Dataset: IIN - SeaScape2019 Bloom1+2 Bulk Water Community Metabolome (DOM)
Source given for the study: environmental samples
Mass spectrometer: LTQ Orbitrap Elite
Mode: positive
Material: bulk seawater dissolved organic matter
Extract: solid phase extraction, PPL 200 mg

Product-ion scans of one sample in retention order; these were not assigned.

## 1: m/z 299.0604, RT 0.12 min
[71.085,664]
[95.085,587]
[103.075,999]
[109.101,543]
[121.101,464]
[149.132,624]
[239.108,496]
[253.159,592]
[281.153,890]
[291.763,554]

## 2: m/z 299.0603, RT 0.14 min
[71.085,639]
[83.085,775]
[85.101,564]
[97.064,501]
[97.101,498]
[103.075,999]
[149.132,528]
[253.158,621]
[253.196,824]
[281.154,515]

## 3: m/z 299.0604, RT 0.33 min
[69.070,521]
[71.086,761]
[83.085,663]
[85.101,566]
[103.075,999]
[117.090,578]
[125.096,545]
[149.132,480]
[243.139,419]
[281.157,422]

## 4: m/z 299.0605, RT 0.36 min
[57.070,587]
[71.085,622]
[83.085,626]
[85.101,481]
[95.085,538]
[97.101,497]
[103.075,999]
[117.090,739]
[122.071,527]
[253.194,857]

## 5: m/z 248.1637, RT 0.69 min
[230.117,8]
[231.113,36]
[248.164,999]

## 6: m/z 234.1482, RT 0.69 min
[216.102,9]
[216.138,6]
[234.149,999]

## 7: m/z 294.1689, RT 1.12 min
[231.114,6]
[248.089,10]
[248.130,6]
[266.103,6]
[274.189,6]
[276.083,19]
[276.121,20]
[276.158,11]
[277.118,8]
[294.171,999]

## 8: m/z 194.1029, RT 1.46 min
[124.050,8]
[176.106,20]
[194.103,999]

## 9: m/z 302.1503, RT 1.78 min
[86.096,5]
[284.112,7]
[302.152,999]

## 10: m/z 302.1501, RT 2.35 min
[86.096,6]
[284.187,9]
[302.151,999]

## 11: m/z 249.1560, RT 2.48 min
[231.112,126]
[249.157,999]

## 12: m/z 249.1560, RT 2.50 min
[231.113,101]
[249.157,999]

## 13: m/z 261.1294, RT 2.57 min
[86.096,6]
[233.132,6]
[243.081,6]
[243.113,16]
[261.130,999]

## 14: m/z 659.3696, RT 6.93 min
[658.368,302]
[659.371,999]

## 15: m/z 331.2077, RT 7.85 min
[114.091,9]
[331.209,999]

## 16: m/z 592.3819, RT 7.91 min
[140.107,716]
[166.122,139]
[184.073,7]
[574.373,107]
[592.383,999]

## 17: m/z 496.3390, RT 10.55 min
[182.154,999]
[303.206,20]
[477.310,11]
[496.333,174]

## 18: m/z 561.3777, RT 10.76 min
[525.359,15]
[542.366,9]
[543.368,276]
[561.379,999]

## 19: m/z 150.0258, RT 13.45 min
[121.028,8]
[122.031,32]
[150.027,999]

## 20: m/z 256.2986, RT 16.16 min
[224.201,6]
[256.299,999]

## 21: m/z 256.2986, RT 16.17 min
[224.201,12]
[256.300,999]

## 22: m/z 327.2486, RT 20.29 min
[81.069,33]
[83.085,34]
[89.059,33]
[95.085,36]
[97.101,33]
[98.984,58]
[109.101,33]
[233.036,30]
[309.220,30]
[327.245,999]
